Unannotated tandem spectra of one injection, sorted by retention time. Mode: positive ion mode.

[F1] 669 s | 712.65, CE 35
high	542.52 543.85 544.58 628.53
mid	458.66 460.57 627.54
low	290.83 292.43 374.59 459.78 626.45

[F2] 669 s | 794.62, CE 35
high	542.49 626.60 710.35
mid	458.61 626.00
low	290.77

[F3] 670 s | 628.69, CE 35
high	544.48
mid	458.43 460.53 542.53 543.85

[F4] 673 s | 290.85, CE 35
high	206.77
low	122.77

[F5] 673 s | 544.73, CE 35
high	460.48
mid	290.78 292.71 376.68 458.61
low	374.63

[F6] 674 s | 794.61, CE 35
high	458.54 542.50 626.36 710.28
mid	290.76 688.34
low	628.50

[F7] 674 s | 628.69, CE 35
high	544.04 544.69
mid	460.64 542.49
low	458.62 521.96 522.71 568.67 582.35

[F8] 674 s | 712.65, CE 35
high	542.53 543.70 544.67 628.36
mid	458.54 459.89 460.61 606.40 626.40
low	290.78 604.64 605.55 627.28 651.86 652.76 666.67

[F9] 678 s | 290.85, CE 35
high	206.78
low	122.85

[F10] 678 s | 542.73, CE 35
high	458.55
mid	290.75 374.70
low	482.77

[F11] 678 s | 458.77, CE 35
high	290.71 374.74
mid	206.75 398.81
low	374.08

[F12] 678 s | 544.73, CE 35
high	459.94 460.64
mid	290.78 292.90 376.54 458.59
low	374.61 484.80

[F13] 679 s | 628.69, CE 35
high	460.66 544.49
mid	542.55 581.75
low	335.62 413.36 459.66

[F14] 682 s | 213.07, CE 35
high	195.05 195.96

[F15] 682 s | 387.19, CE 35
high	212.96
mid	196.05

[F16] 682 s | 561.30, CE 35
high	387.02
mid	212.98

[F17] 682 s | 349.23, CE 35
high	175.02
low	213.04

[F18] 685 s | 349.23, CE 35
high	174.98
low	213.08 251.05

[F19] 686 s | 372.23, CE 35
high	198.04
mid	154.09

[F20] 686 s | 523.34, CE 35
high	348.96
mid	175.02
low	212.98 330.78

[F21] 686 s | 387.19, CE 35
high	212.97
mid	195.98

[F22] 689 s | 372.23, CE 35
high	198.02
mid	154.04

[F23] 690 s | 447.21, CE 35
high	175.02 349.00 428.83
mid	310.82
low	330.62

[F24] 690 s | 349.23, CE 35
high	175.03
mid	212.99 251.05

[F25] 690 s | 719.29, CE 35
high	620.75
low	522.96

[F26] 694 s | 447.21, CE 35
high	175.04 348.96 428.81
mid	179.01 310.85 318.24 319.55 346.06 372.28 401.07 430.18
low	347.61 349.99 386.86 393.30 411.37

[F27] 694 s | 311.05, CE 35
high	212.96
mid	175.00 292.79

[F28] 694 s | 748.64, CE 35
high	487.02 649.85 712.78 729.98 749.02
mid	443.16 444.77 446.84 517.79 650.98

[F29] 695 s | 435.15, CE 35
high	337.02
low	167.09 215.10 302.89 305.20 306.41 389.11 392.76 416.38 417.37

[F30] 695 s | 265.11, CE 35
high	121.92 132.90 143.91
low	155.95 247.08

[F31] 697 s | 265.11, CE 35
high	121.93 132.90 143.95
mid	156.00 247.10

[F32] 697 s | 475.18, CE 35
high	174.78 198.02 258.27 290.88 294.20 341.10 343.13 359.17 383.23 457.33
mid	176.27 192.99 294.99 336.94 347.22 349.02 355.78 360.40 458.29
low	249.49

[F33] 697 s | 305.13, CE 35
high	287.09
low	186.05

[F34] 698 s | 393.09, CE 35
high	132.93

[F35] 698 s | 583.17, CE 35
high	450.79 484.96
mid	264.99 386.66 564.96
low	323.14 379.28 397.04

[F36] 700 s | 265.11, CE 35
high	132.91
mid	121.90 143.98

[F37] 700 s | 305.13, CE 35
high	287.12
low	186.06

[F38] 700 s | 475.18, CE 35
high	132.93 343.19 457.41
mid	200.15 200.97 224.28 246.36 248.94 281.20 293.39 360.23 415.14 430.36 458.35
low	214.14 365.14 456.53

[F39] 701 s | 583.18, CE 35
high	450.84 484.95
mid	264.77 386.98
low	477.99

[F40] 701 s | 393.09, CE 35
high	132.91

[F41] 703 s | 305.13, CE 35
high	287.11
low	186.10

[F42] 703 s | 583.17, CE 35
high	450.82 484.97
mid	264.91 387.07
low	341.36 379.18 397.15 521.86

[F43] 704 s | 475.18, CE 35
high	132.92 343.12
mid	157.04 248.98 272.89 280.88 305.05 341.29 360.15 370.37 410.17 413.39 431.07 458.29
low	383.05 446.93 457.14

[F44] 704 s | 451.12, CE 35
high	132.98 248.07 353.00
mid	204.14 213.06 230.06 231.11 319.14 415.20 432.54 433.26
low	256.97 289.24 318.14 326.43 331.08

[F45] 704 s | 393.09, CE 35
high	132.89

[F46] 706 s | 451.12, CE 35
high	132.99
mid	230.00 248.06 319.11 353.03
low	163.06 168.03 180.04 204.16 331.20 415.30 432.83 433.52

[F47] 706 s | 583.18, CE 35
high	450.99 452.03 479.24 486.08
mid	394.23 395.24 420.58 422.48 513.97 522.88 566.72
low	183.91 379.42 397.35 424.77 449.58 464.19 496.24 567.44

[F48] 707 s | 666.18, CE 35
high	216.07 347.64 533.96 567.87
mid	198.06 324.30 346.92 348.38 395.16 507.17 524.08 532.98 620.18 621.35 647.05
low	396.26 504.24 561.16 648.16

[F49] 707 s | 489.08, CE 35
high	357.07
low	170.87 373.99 391.11 471.26 472.18

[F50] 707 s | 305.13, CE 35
high	288.09

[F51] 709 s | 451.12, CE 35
high	132.88 248.05
mid	203.97 230.07 319.13 352.91 433.12
low	190.94 373.61

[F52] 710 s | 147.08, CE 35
high	129.90

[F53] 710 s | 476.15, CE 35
high	133.87 162.96 324.77 342.93
mid	180.98 185.12 215.82 288.82 295.89 306.76
low	144.92 203.17 247.39 255.94 282.04 369.15 378.93 441.05 457.53 458.26

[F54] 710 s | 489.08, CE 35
high	357.07
low	146.90 171.00 375.08 381.73 390.76

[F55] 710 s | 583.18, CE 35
high	422.30 450.92 451.94 486.21
mid	265.82 289.15 294.21 323.19 397.24 404.11 423.21 424.89 437.69 479.41 494.11 495.41 538.33
low	328.12 386.01 477.80 490.94 523.40

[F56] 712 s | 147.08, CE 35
high	129.85

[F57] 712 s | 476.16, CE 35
high	133.98 162.83 324.98 343.02
mid	144.81 180.79 216.13 249.09 280.96 306.70 324.27 340.93 344.27 373.06 386.82 458.24
low	199.98 215.05 234.95 295.99 347.81

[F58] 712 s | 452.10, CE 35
high	133.99
mid	354.06 434.36
low	132.88 248.05 249.05 362.33

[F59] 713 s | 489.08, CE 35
high	357.05
mid	390.98 471.57
low	146.96 242.26 250.41 327.04 374.21 388.96 472.38

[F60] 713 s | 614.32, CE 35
high	307.54 318.88 399.02 481.14 515.91
mid	253.25 260.88 265.07 296.27 305.60 325.00 328.94 443.52 455.99 482.14 485.24 494.99 517.18 522.14 523.05 531.96 579.32

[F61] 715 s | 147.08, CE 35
high	129.89

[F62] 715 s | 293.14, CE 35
high	147.04 275.14
mid	116.75 133.10 159.25 160.07 201.64 203.08 206.05 229.46 230.15 231.95 233.06 251.03 252.02 276.07 292.98
low	130.99 157.48 179.48 189.91 212.89

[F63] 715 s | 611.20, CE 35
high	395.15 396.15 513.02 574.74 593.21
mid	221.83 350.89 431.04 435.04 449.38 469.16 475.29 479.24 487.94 507.20 594.53
low	255.86 325.27 430.08 465.04 478.22 595.37

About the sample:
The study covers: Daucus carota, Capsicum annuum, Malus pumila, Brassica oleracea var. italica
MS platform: LTQ-FT (Thermo Fisher Scientific)
Sample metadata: organism: Citrus sinensis; tissue: peeled fruit; isolate: KDRI2022_SE62_KP011
Dataset: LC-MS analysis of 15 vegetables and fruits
